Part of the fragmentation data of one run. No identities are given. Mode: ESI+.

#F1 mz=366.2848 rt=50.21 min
- Big peaks (above 40% of base peak): 56.9290, 59.0140, 88.1121, 97.0721, 101.0511
- Mid-size peaks (10-40%): 83.1180, 89.0300, 94.9660, 98.9130, 103.0931, 109.0150, 123.1130, 205.1121, 290.9290

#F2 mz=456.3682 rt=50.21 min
- Big peaks (above 40% of base peak): 57.0360, 74.0270, 88.0620, 403.3051
- Mid-size peaks (10-40%): 59.9120, 84.9800, 97.1040, 98.9721, 359.0790, 373.0300, 410.1171, 427.2480, 438.2971, 438.8180

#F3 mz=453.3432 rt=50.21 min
- Big peaks (above 40% of base peak): 435.3380
- Mid-size peaks (10-40%): 209.0030, 210.2011, 336.3611
- Small peaks (below 10%): 56.9071, 88.0871, 239.0920, 267.0480, 283.0530, 336.0580, 393.2371, 407.1450, 411.3380, 417.4051

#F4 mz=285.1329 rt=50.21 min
- Big peaks (above 40% of base peak): 57.0101, 88.0841, 98.9530, 142.0420, 143.0810, 144.0680, 268.9300
- Mid-size peaks (10-40%): 54.9590, 62.9370, 71.0681, 95.1091, 242.9590, 257.1740, 266.9801

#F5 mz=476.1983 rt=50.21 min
- Big peaks (above 40% of base peak): 88.1210, 142.0220, 148.9980, 227.9790, 240.0090, 298.1130, 372.2590
- Mid-size peaks (10-40%): 168.9230, 225.0570, 226.0120, 227.2020, 238.9391, 284.1030, 301.1130

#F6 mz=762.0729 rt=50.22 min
- Big peaks (above 40% of base peak): 102.0831
- Mid-size peaks (10-40%): 88.0991, 184.0761, 185.0390
- Small peaks (below 10%): 275.2421, 299.0150, 303.3760, 326.3071, 360.8310, 511.8050, 564.1350, 617.9150, 640.2100, 719.7211

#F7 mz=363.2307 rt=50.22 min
- Big peaks (above 40% of base peak): 149.0190
- Mid-size peaks (10-40%): 56.9621
- Small peaks (below 10%): 250.9640

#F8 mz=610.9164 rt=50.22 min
- Big peaks (above 40% of base peak): 355.0020, 356.0200
- Mid-size peaks (10-40%): 72.8820, 221.9740, 239.0431, 284.9951, 285.8770, 300.0980, 416.2150, 468.8250, 510.9501
- Small peaks (below 10%): 345.1901, 355.3810, 372.8540

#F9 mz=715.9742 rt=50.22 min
- Big peaks (above 40% of base peak): 386.6680, 400.7220, 428.9211, 470.7520, 513.0040, 523.9340
- Mid-size peaks (10-40%): 356.8470, 443.6960, 484.8710, 511.8441, 544.9490, 552.8671, 565.9600, 580.8621

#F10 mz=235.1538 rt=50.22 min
- Big peaks (above 40% of base peak): 56.9181, 179.1221
- Mid-size peaks (10-40%): 123.0810
- Small peaks (below 10%): 81.0920, 95.1171, 101.0281, 118.0470, 121.1410, 133.1360, 147.1390, 160.8890, 175.1840, 189.1510, 217.1001

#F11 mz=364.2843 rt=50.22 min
- Big peaks (above 40% of base peak): 88.0910, 148.9621
- Mid-size peaks (10-40%): 56.9461, 103.1280, 150.0760
- Small peaks (below 10%): 58.0190, 74.0220, 85.0141, 115.1130, 120.0441, 121.0370, 151.0300, 322.0730

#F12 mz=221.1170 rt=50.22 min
- Big peaks (above 40% of base peak): 72.9561, 74.0360, 91.0041, 91.9810
- Mid-size peaks (10-40%): 88.0510, 165.9940, 180.1340
- Small peaks (below 10%): 74.9580, 86.9960, 92.9381, 94.9480, 150.0190, 162.0220, 204.0481

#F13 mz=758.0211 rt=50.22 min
- Big peaks (above 40% of base peak): 184.0840
- Mid-size peaks (10-40%): 149.0310, 224.9140, 298.9510, 299.2791, 356.6920, 358.9861, 384.7750, 426.8651, 442.7450, 468.8491, 511.2280, 525.9180, 552.9241

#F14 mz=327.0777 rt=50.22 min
- Big peaks (above 40% of base peak): 221.1360, 225.1030, 238.8240, 239.1910
- Mid-size peaks (10-40%): 56.9980, 72.8841, 98.9420, 227.0250, 229.0651
- Small peaks (below 10%): 91.1000, 153.0840, 163.9500, 233.8431, 243.8421

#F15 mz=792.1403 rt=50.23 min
- Big peaks (above 40% of base peak): 102.1240, 183.9991, 315.2950
- Mid-size peaks (10-40%): 231.2500, 356.1300, 425.8600, 443.0470, 534.7890, 560.8100, 581.0941, 594.0030, 605.1450, 672.2911, 775.4020

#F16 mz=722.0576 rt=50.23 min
- Big peaks (above 40% of base peak): 137.1520, 224.8941, 325.3940, 357.7680, 386.1741, 417.6640, 430.6901, 431.8911, 467.5080, 512.8641, 527.0440, 530.8041, 548.8251, 597.3850

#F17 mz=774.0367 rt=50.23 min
- Big peaks (above 40% of base peak): 314.2520
- Mid-size peaks (10-40%): 424.7780, 508.9100, 541.0030, 714.0490
- Small peaks (below 10%): 238.8880, 354.9040, 382.8130, 439.6660, 466.9081, 512.8470, 524.9930, 576.8990, 604.0770

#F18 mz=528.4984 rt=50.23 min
- Big peaks (above 40% of base peak): 103.1350, 104.0740, 184.0560
- Mid-size peaks (10-40%): 511.2831
- Small peaks (below 10%): 60.0281, 85.0670, 86.0180, 87.9501, 315.2771, 386.9630, 399.6580, 403.4960, 512.5230

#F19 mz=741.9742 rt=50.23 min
- Big peaks (above 40% of base peak): 494.8690, 536.9330, 618.9420
- Mid-size peaks (10-40%): 397.7721, 411.0471, 452.9100, 467.7750, 508.8340, 509.9211, 523.9190, 576.7770
- Small peaks (below 10%): 559.9111, 577.1350, 617.2411

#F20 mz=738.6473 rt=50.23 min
- Big peaks (above 40% of base peak): 184.0410
- Mid-size peaks (10-40%): 102.1121, 185.2030
- Small peaks (below 10%): 86.0240, 184.8850, 534.8201, 556.0160, 616.9681, 673.3410

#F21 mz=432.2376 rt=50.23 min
- Big peaks (above 40% of base peak): 119.1090
- Mid-size peaks (10-40%): 102.1371, 134.9380, 362.0860
- Small peaks (below 10%): 68.9230, 98.9620, 133.1300, 147.0081, 149.1640, 271.1700, 281.3141, 343.8501, 361.0551, 415.2420

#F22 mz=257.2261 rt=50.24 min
- Big peaks (above 40% of base peak): 55.0470, 56.9390, 68.9521, 95.0730
- Mid-size peaks (10-40%): 71.0520, 83.0200, 85.0990, 108.9731, 132.9711, 141.0690, 142.1300, 161.0570, 183.0591, 201.2151

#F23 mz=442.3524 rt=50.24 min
- Big peaks (above 40% of base peak): 88.0881
- Mid-size peaks (10-40%): 58.9790, 99.0730, 353.0270, 356.8180
- Small peaks (below 10%): 56.9900, 59.9580, 100.0900, 102.9680, 115.1391, 117.1160, 251.1240, 372.9761, 400.8800

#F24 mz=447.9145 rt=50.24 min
- Big peaks (above 40% of base peak): 99.0230, 208.9281, 210.8490, 320.8560, 360.9550, 361.9340
- Mid-size peaks (10-40%): 72.9390, 75.0410, 91.0151, 148.9610, 318.9480, 358.6650, 359.7940, 430.8450

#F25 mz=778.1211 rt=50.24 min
- Big peaks (above 40% of base peak): 88.0460, 428.7060, 512.9750, 545.0870, 580.9951, 608.0110, 718.0081
- Mid-size peaks (10-40%): 386.9870, 470.5680, 470.9071, 528.7861, 555.0230, 566.7711, 594.1871

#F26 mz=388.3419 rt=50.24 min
- Big peaks (above 40% of base peak): 111.0301, 129.0560, 146.9610
- Mid-size peaks (10-40%): 71.0260, 100.9780, 227.0361
- Small peaks (below 10%): 72.9880, 88.0861, 149.0101, 225.0011, 228.1181, 285.0300, 300.0771, 354.8620

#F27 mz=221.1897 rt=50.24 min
- Big peaks (above 40% of base peak): 72.9811, 91.0301
- Small peaks (below 10%): 56.9790, 93.0300, 95.0760, 105.0460, 137.0530, 161.0880, 165.0290, 179.0730

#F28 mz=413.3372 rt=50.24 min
- Big peaks (above 40% of base peak): 57.0311, 85.0240, 111.0291, 122.9850, 129.0240, 170.9500, 188.9691, 301.2000, 354.7780, 357.8651, 371.2151
- Mid-size peaks (10-40%): 88.0790, 251.1440, 267.2190

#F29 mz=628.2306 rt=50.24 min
- Big peaks (above 40% of base peak): 149.0150, 221.0450, 223.0520, 224.8500, 225.9621, 227.0791, 228.8810, 241.0900, 294.9691, 297.2540, 301.2020, 341.3571, 371.1241, 371.6710

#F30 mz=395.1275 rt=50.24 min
- Big peaks (above 40% of base peak): 197.1231, 225.1200
- Mid-size peaks (10-40%): 69.0360, 71.0211, 121.1470, 123.1070, 184.1510, 213.0090, 223.2201, 277.2990, 301.0901, 324.1460, 331.3810, 352.9550

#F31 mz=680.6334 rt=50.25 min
- Big peaks (above 40% of base peak): 551.1700, 551.6330, 607.3810, 663.3700
- Mid-size peaks (10-40%): 312.3661, 337.3550, 388.8320, 487.7470, 495.3130, 514.8600, 529.9501, 556.9960, 649.7460, 662.5420

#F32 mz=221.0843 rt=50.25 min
- Big peaks (above 40% of base peak): 149.0170
- Mid-size peaks (10-40%): 72.9751, 91.0640
- Small peaks (below 10%): 56.9711, 74.9920, 93.0100, 121.0460, 177.0780, 208.9911

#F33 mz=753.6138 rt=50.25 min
- Big peaks (above 40% of base peak): 184.0771
- Mid-size peaks (10-40%): 185.0970
- Small peaks (below 10%): 186.1870

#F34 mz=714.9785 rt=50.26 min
- Big peaks (above 40% of base peak): 121.0811, 425.7730, 467.7960, 509.8930, 577.8900, 604.9661
- Mid-size peaks (10-40%): 355.7921, 382.8370, 397.8370, 465.1830, 466.9880, 513.6890, 541.6320, 562.8660

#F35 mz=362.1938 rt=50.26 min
- Big peaks (above 40% of base peak): 88.1150, 232.0950
- Mid-size peaks (10-40%): 98.9501, 101.9610, 128.8440, 173.1391, 185.9601, 302.1790, 317.0201, 320.1340, 327.2080, 334.2780, 343.9510, 344.9500

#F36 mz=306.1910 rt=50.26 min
- Big peaks (above 40% of base peak): 88.0701, 99.0870
- Mid-size peaks (10-40%): 112.8930, 220.0570
- Small peaks (below 10%): 57.0280, 68.9600, 73.0470, 120.8851, 123.0191, 223.9600, 260.0751, 263.8120, 288.2981, 289.2041

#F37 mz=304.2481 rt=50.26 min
- Big peaks (above 40% of base peak): 69.0551
- Mid-size peaks (10-40%): 87.9950, 99.1030, 112.9681, 199.1710, 286.2290
- Small peaks (below 10%): 56.9400, 73.0771, 81.0700, 83.0660, 102.0301, 215.1960, 241.0031, 287.1571

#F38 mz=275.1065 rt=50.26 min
- Big peaks (above 40% of base peak): 104.9570, 197.0270, 257.1640
- Mid-size peaks (10-40%): 56.9000, 85.0931, 97.0310, 107.0430, 123.0431, 135.0490, 147.1090, 149.0520, 163.0861
- Small peaks (below 10%): 111.1011, 201.2451

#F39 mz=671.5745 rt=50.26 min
- Big peaks (above 40% of base peak): 303.2590
- Mid-size peaks (10-40%): 111.0510, 155.8730, 302.8741, 378.9541, 447.5270, 459.1481, 485.3280, 505.4520, 521.1160, 560.2350, 635.6251, 653.3890, 654.4810

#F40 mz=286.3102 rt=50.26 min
- Big peaks (above 40% of base peak): 56.9440, 111.0050
- Mid-size peaks (10-40%): 83.0130, 85.0230, 92.9810, 95.0910, 97.0741, 99.0130, 99.9670, 163.0590, 219.0431, 226.1380, 244.0690, 254.0241

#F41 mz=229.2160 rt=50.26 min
- Big peaks (above 40% of base peak): 100.0660
- Mid-size peaks (10-40%): 55.0611, 68.9820, 114.1021
- Small peaks (below 10%): 56.9790, 71.0040, 88.0950, 94.9640, 107.9861, 150.8981

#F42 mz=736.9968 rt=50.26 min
- Big peaks (above 40% of base peak): 88.0950, 384.4110, 384.9051, 426.9060, 468.8421, 510.9581, 525.8751, 552.8410, 553.1600, 658.9260
- Mid-size peaks (10-40%): 356.7090, 441.8611, 584.7340, 619.7740

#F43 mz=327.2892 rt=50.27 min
- Big peaks (above 40% of base peak): 99.0451
- Mid-size peaks (10-40%): 56.9761, 95.0640, 153.0310, 174.8920, 233.0600, 243.0140, 250.9620
- Small peaks (below 10%): 66.9870, 70.9921, 88.0740, 116.9841, 215.0840, 229.0310

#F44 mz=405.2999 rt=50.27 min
- Big peaks (above 40% of base peak): 56.9700, 71.0170, 85.1060, 149.0400, 225.9710, 226.9490, 239.9050, 240.9771, 241.8800, 296.8540, 298.0260, 363.0911, 387.1760
- Mid-size peaks (10-40%): 99.0510

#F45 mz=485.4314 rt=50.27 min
- Big peaks (above 40% of base peak): 58.9171, 102.0940, 373.6960
- Mid-size peaks (10-40%): 123.0960, 202.1810, 284.1380, 357.3650, 357.8040, 358.2831, 367.2720, 467.3430
- Small peaks (below 10%): 100.9161, 371.6660, 423.1590

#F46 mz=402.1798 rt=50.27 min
- Big peaks (above 40% of base peak): 99.0770, 226.0410, 296.0930
- Mid-size peaks (10-40%): 100.0210, 149.0110, 171.1190, 221.1230, 222.1190, 225.0390, 239.0480, 240.0880, 299.8160, 314.1070
- Small peaks (below 10%): 300.1750

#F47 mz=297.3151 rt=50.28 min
- Big peaks (above 40% of base peak): 56.9081, 225.0470, 227.0051
- Mid-size peaks (10-40%): 54.9221, 69.0200, 71.0891, 72.9700, 81.0600, 83.1200, 85.0610, 91.0680, 225.9660, 228.8121, 281.0240

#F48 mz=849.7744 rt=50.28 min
- Big peaks (above 40% of base peak): 549.5231, 550.4631, 575.5251, 576.5300, 578.6110
- Mid-size peaks (10-40%): 149.0020, 183.9130, 216.1180, 550.0370, 551.3311, 552.5100, 577.5081, 578.0220, 666.4780

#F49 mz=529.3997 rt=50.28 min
- Big peaks (above 40% of base peak): 102.0970
- Mid-size peaks (10-40%): 103.1100, 104.0321, 184.0200
- Small peaks (below 10%): 511.3740

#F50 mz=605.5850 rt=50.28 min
- Big peaks (above 40% of base peak): 346.2681, 570.6331
- Mid-size peaks (10-40%): 70.9610, 81.0830, 83.0090, 95.1071, 97.0400, 107.0071, 109.0701, 121.1560, 299.1210, 374.4111, 457.8061, 486.9180

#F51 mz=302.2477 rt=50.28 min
- Big peaks (above 40% of base peak): 99.0350
- Mid-size peaks (10-40%): 213.1110
- Small peaks (below 10%): 54.9300, 56.9910, 85.0100, 95.0700, 102.1300, 141.1270, 163.0180

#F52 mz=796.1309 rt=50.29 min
- Big peaks (above 40% of base peak): 102.1121
- Mid-size peaks (10-40%): 552.9390, 584.9610
- Small peaks (below 10%): 184.0490, 510.8461, 525.9140

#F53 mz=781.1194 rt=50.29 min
- Big peaks (above 40% of base peak): 184.0750, 524.8580, 552.0050
- Mid-size peaks (10-40%): 102.1120, 146.9660, 425.8080, 440.6891, 509.8091, 510.1710, 524.0590, 556.7241, 576.5710, 583.9951, 722.5480

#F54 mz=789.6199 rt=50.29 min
- Big peaks (above 40% of base peak): 184.0750
- Mid-size peaks (10-40%): 185.0670
- Small peaks (below 10%): 85.9930, 186.0760

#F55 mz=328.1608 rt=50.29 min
- Big peaks (above 40% of base peak): 221.0580, 239.0490, 328.1610
- Mid-size peaks (10-40%): 98.9950, 224.9800
- Small peaks (below 10%): 56.9550, 73.0000, 91.0960, 102.1251, 152.9150, 226.9440, 234.0530, 244.0031, 310.3411

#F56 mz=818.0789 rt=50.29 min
- Big peaks (above 40% of base peak): 184.0550, 384.8510, 468.6801, 525.9440, 552.8821
- Mid-size peaks (10-40%): 356.6670, 469.1831, 483.8521, 485.0470, 508.8000, 510.7420, 527.2120, 585.0461, 757.9860

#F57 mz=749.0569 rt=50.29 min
- Big peaks (above 40% of base peak): 89.0930, 370.7650, 383.7000, 415.6900, 427.4600, 470.7620, 482.8670, 509.6810, 557.7190, 625.6510, 707.3550
- Mid-size peaks (10-40%): 99.9420, 188.8790, 635.1630

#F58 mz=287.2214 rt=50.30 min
- Big peaks (above 40% of base peak): 99.0061, 111.1010
- Mid-size peaks (10-40%): 57.0310, 62.9380, 69.0001, 72.9420, 81.0790, 83.0751, 95.0880, 109.1180, 123.0441, 125.0130, 135.1670, 170.9681

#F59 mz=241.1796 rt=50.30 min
- Big peaks (above 40% of base peak): 54.9250, 56.9760, 69.0280, 70.9630, 95.1280, 96.9740, 105.0160, 223.1590
- Mid-size peaks (10-40%): 85.0830, 111.0720, 113.1010, 121.0240, 123.1510, 213.2520

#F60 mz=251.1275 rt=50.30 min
- Big peaks (above 40% of base peak): 58.9501
- Mid-size peaks (10-40%): 56.9670, 98.9710, 148.9830
- Small peaks (below 10%): 81.0910, 117.0920, 120.0460, 123.0950, 152.9870, 175.1830, 233.1831

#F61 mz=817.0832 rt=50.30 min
- Big peaks (above 40% of base peak): 184.1530
- Mid-size peaks (10-40%): 185.2281, 355.9270, 401.0140, 424.6860, 426.0460, 443.8051, 583.9631
- Small peaks (below 10%): 299.0301, 375.6560, 466.7330, 493.9260, 537.0250, 714.3210

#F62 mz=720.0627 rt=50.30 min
- Big peaks (above 40% of base peak): 88.1030
- Mid-size peaks (10-40%): 358.9160, 402.6790, 431.1900, 479.9371, 486.8130, 497.7401, 525.5880, 539.5080, 540.9910, 553.9920, 554.9070, 567.8901
- Small peaks (below 10%): 416.0351

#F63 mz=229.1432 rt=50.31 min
- Big peaks (above 40% of base peak): 100.0640
- Mid-size peaks (10-40%): 69.0421, 114.1150, 115.0471
- Small peaks (below 10%): 57.0070, 71.0101, 83.0640, 88.0171, 95.1151, 101.0450, 105.0041, 107.9041, 151.1100

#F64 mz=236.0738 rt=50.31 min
- Big peaks (above 40% of base peak): 57.0021, 95.0730, 102.1300, 140.9680, 180.0330, 219.0661
- Mid-size peaks (10-40%): 57.9870, 58.9550, 76.9580, 179.0580, 218.1321
- Small peaks (below 10%): 104.0661, 152.0411, 194.1881

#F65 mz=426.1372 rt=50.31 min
- Big peaks (above 40% of base peak): 229.0410, 271.0140, 355.7390
- Mid-size peaks (10-40%): 101.0770, 348.9700, 383.9550
- Small peaks (below 10%): 59.0800, 88.0531, 102.0820, 142.0840, 209.9950, 356.3110, 366.0901, 408.1991

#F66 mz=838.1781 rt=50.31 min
- Big peaks (above 40% of base peak): 102.1090
- Mid-size peaks (10-40%): 184.0781, 426.6740, 468.8470, 511.0610, 525.7820, 552.9540
- Small peaks (below 10%): 109.0440, 186.2030, 241.9160, 355.2090, 483.8070, 583.7350, 711.5390

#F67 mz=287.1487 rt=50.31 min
- Big peaks (above 40% of base peak): 69.0100, 99.0320
- Mid-size peaks (10-40%): 54.9561, 56.9690, 73.0320, 80.9070, 95.0211, 96.9721, 111.0710, 121.1460, 123.1090, 143.0860, 160.9600, 175.1730

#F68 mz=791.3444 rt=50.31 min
- Big peaks (above 40% of base peak): 184.0350, 315.3940
- Mid-size peaks (10-40%): 597.9861, 651.4590, 733.5961, 775.3120
- Small peaks (below 10%): 120.9330, 133.1320, 239.0000, 441.7330, 580.9681, 733.9641, 774.1870, 775.6150

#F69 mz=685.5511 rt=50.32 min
- Big peaks (above 40% of base peak): 570.5110
- Mid-size peaks (10-40%): 102.1410, 225.1480, 355.1031, 356.0020, 359.1040, 360.0910, 430.2090, 667.5590
- Small peaks (below 10%): 90.9881, 148.9960, 341.1181, 570.9930, 649.5231

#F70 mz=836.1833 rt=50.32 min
- Big peaks (above 40% of base peak): 183.9990
- Mid-size peaks (10-40%): 102.0470, 149.0790, 224.9481, 239.1720, 301.0540, 358.0870, 359.2700, 359.8591, 401.9230, 431.1970, 466.5400, 550.9211, 624.0440

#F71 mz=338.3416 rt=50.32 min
- Big peaks (above 40% of base peak): 56.9430, 100.0950, 111.1090, 165.1640, 267.1560
- Mid-size peaks (10-40%): 58.9480, 68.9740, 83.0250, 83.9560, 88.0630, 134.9581, 210.0971, 249.1721, 323.3751

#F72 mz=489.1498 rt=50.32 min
- Big peaks (above 40% of base peak): 74.0221, 104.9930, 122.9690, 410.9980, 419.0670, 447.2790
- Mid-size peaks (10-40%): 81.0120, 90.9620, 148.9580, 202.1101, 286.0311, 357.2300, 377.3020, 418.6880

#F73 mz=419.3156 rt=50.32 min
- Big peaks (above 40% of base peak): 171.1330, 171.9911
- Mid-size peaks (10-40%): 57.0380, 71.0940, 85.0620, 142.9840, 149.0300, 149.9330
- Small peaks (below 10%): 72.9851, 102.0560, 133.1300, 276.9880, 329.2861, 403.1590

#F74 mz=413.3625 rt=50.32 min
- Big peaks (above 40% of base peak): 102.0721
- Mid-size peaks (10-40%): 56.9571, 71.0421, 84.9350, 87.0640, 111.0040, 129.0000, 189.0830, 357.7340
- Small peaks (below 10%): 59.0270, 74.0790, 100.9810, 203.2000, 300.9731

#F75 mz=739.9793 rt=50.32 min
- Big peaks (above 40% of base peak): 184.0681
- Mid-size peaks (10-40%): 102.1330, 184.9910, 450.8521, 616.9020
- Small peaks (below 10%): 86.0850, 190.1910, 408.7590, 521.9800, 532.8220, 534.9180, 556.0110, 616.5891, 662.0320

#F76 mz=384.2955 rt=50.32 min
- Big peaks (above 40% of base peak): 58.9811, 102.0750
- Mid-size peaks (10-40%): 56.9380, 95.1201, 99.9960, 110.9520, 117.0140, 175.0670, 193.0541, 196.9120, 328.1981, 338.3311, 357.0280, 367.1291

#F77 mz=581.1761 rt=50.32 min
- Big peaks (above 40% of base peak): 381.8010, 412.0851, 465.7860
- Mid-size peaks (10-40%): 88.0430, 196.9330, 411.0100, 423.7340, 424.0960, 483.8960, 507.9780, 539.9991, 549.6971, 550.2101, 564.2350

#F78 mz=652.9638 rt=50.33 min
- Big peaks (above 40% of base peak): 427.7980, 469.8630, 511.9270, 554.0350
- Mid-size peaks (10-40%): 385.7411, 400.4660, 484.8670, 526.9641, 586.0050
- Small peaks (below 10%): 357.7570, 401.8711, 426.3441, 442.6761, 637.2830

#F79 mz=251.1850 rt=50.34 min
- Big peaks (above 40% of base peak): 56.8920, 59.0550, 60.0130, 149.9020, 196.0480, 224.0990, 234.0961, 235.1920
- Mid-size peaks (10-40%): 81.0030, 88.1181, 101.1080, 148.9430, 164.1281, 191.8970

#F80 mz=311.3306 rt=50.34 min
- Big peaks (above 40% of base peak): 221.1250, 239.0641
- Mid-size peaks (10-40%): 72.9380, 91.0350, 225.0190
- Small peaks (below 10%): 56.9011, 69.0960, 71.0280, 83.1020, 102.1000, 227.0910, 238.1410

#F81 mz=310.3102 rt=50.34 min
- Big peaks (above 40% of base peak): 58.9270, 101.0591
- Mid-size peaks (10-40%): 57.0370, 68.9611, 95.1020, 97.0781, 109.0210, 121.0361, 123.0410, 123.9160, 135.0181, 264.9250, 265.2800, 275.2990

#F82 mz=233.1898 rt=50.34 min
- Big peaks (above 40% of base peak): 56.9281, 58.9861, 105.0210, 158.9621, 215.0390
- Mid-size peaks (10-40%): 54.9400, 70.9500, 92.9651, 118.9620, 121.0340, 131.0320, 135.1131, 177.0360, 205.2171

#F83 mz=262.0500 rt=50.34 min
- Big peaks (above 40% of base peak): 177.9530
- Mid-size peaks (10-40%): 56.9970, 95.0061, 98.8661, 147.9450, 158.9230, 159.9731, 188.1001, 190.0350, 191.9591, 218.0640, 220.0090
- Small peaks (below 10%): 161.9911, 172.8030

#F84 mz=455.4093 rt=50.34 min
- Big peaks (above 40% of base peak): 71.1021, 102.0690, 231.1660, 357.6820
- Mid-size peaks (10-40%): 82.9961, 101.0400, 135.0200, 149.1000, 213.1800, 284.7210, 355.6691, 356.9930, 372.0740, 437.2861

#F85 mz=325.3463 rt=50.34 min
- Big peaks (above 40% of base peak): 56.9340
- Mid-size peaks (10-40%): 66.9270, 68.9670, 71.1021, 83.0430, 85.0721, 97.0420, 101.0441, 102.0900, 111.1410, 123.0500, 135.0430, 148.9960, 283.0871

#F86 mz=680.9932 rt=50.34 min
- Big peaks (above 40% of base peak): 472.9070, 557.0180
- Mid-size peaks (10-40%): 220.9360, 387.9250, 403.9700, 430.7780, 446.0551, 471.0110, 513.9410, 514.7990, 515.1931, 529.1590, 529.8760, 530.5861

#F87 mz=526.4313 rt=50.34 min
- Big peaks (above 40% of base peak): 89.0760, 100.0660, 133.0780
- Mid-size peaks (10-40%): 70.9201, 83.0900, 88.0860, 229.0521, 327.1870, 334.8401, 384.8241, 425.8801, 456.3420, 467.1611, 508.5031

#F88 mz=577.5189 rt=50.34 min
- Big peaks (above 40% of base peak): 80.9730, 83.0390, 95.0700, 97.1280
- Mid-size peaks (10-40%): 66.9540, 68.9381, 70.9560, 85.1190, 92.9620, 109.0450, 123.0500, 135.0781, 149.0290, 239.2340

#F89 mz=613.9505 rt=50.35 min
- Big peaks (above 40% of base peak): 353.9240, 381.9871, 423.8900, 465.8130, 507.8230, 523.0140, 550.0250
- Mid-size peaks (10-40%): 368.8850, 380.6950, 395.7440, 396.9290, 397.7020, 438.8191, 480.7150

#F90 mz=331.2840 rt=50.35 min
- Big peaks (above 40% of base peak): 98.9650
- Mid-size peaks (10-40%): 56.9840, 69.0391, 71.0210, 80.9110, 85.0350, 91.0371, 107.9621, 148.9550, 175.0630, 203.0611, 229.0731, 270.9630, 313.1671

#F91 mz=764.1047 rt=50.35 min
- Big peaks (above 40% of base peak): 102.0960
- Mid-size peaks (10-40%): 88.1080
- Small peaks (below 10%): 200.9581, 381.1681, 437.5090, 439.8201, 522.9510, 526.9810, 533.2231, 573.4000, 622.1110, 622.4871, 640.7210, 681.7051

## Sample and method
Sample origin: Homo sapiens
MS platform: Orbitrap Eclipse
Sample: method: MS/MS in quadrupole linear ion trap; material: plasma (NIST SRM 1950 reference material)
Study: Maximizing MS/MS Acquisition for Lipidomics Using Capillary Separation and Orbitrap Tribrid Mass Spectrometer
